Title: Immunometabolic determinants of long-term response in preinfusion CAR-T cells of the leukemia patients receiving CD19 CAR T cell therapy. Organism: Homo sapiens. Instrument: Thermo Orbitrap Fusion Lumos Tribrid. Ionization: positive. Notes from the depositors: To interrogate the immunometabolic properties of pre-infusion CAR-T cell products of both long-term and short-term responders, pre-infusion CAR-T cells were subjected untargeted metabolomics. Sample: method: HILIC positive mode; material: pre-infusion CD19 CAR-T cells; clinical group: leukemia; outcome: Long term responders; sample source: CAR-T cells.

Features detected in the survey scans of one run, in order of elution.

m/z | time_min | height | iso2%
115.0865 | 2.31 | 1.0e6 | -
114.0913 | 2.31 | 8.6e5 | -
113.1072 | 2.31 | 8.4e5 | -
124.0522 | 2.31 | 4.6e5 | -
97.0647 | 2.31 | 3.6e5 | -
170.0811 | 2.31 | 2.9e5 | -
304.3001 | 2.31 | 2.1e5 | -
150.0914 | 2.31 | 1.8e5 | -
184.0016 | 2.31 | 1.8e5 | -
119.0684 | 2.31 | 1.6e5 | -
564.3591 | 2.31 | 1.4e5 | -
89.0345 | 2.31 | 1.3e5 | -
238.1439 | 2.31 | 1.2e5 | -
186.1489 | 2.31 | 1.1e5 | -
222.1489 | 2.31 | 3.8e5 | -
269.0997 | 2.31 | 2.3e5 | -
664.4567 | 2.31 | 1.4e5 | -
304.1757 | 2.31 | 1.1e5 | -
136.0869 | 2.32 | 9.5e5 | -
135.0796 | 2.32 | 2.9e5 | -
140.0818 | 2.35 | 1.5e6 | -
122.0714 | 2.35 | 1.5e6 | -
112.0869 | 2.35 | 8.4e5 | -
179.0928 | 2.35 | 6.9e5 | -
126.1025 | 2.35 | 6.6e5 | -
145.0972 | 2.35 | 6.2e5 | -
76.0393 | 2.35 | 5.6e5 | -
151.0976 | 2.35 | 5.4e5 | -
138.1025 | 2.35 | 4.5e5 | -
167.0927 | 2.35 | 3.5e5 | -
125.0821 | 2.35 | 1.9e5 | -
142.0974 | 2.35 | 1.8e5 | -
156.0768 | 2.35 | 1.2e5 | -
97.0647 | 2.36 | 4.2e5 | -
608.3863 | 2.36 | 1.4e5 | -
380.2645 | 2.36 | 1.3e5 | -
205.1221 | 2.36 | 1.1e5 | -
195.1017 | 2.36 | 1.1e5 | -
332.1707 | 2.36 | 1.1e5 | -
95.0491 | 2.36 | 1.1e5 | -
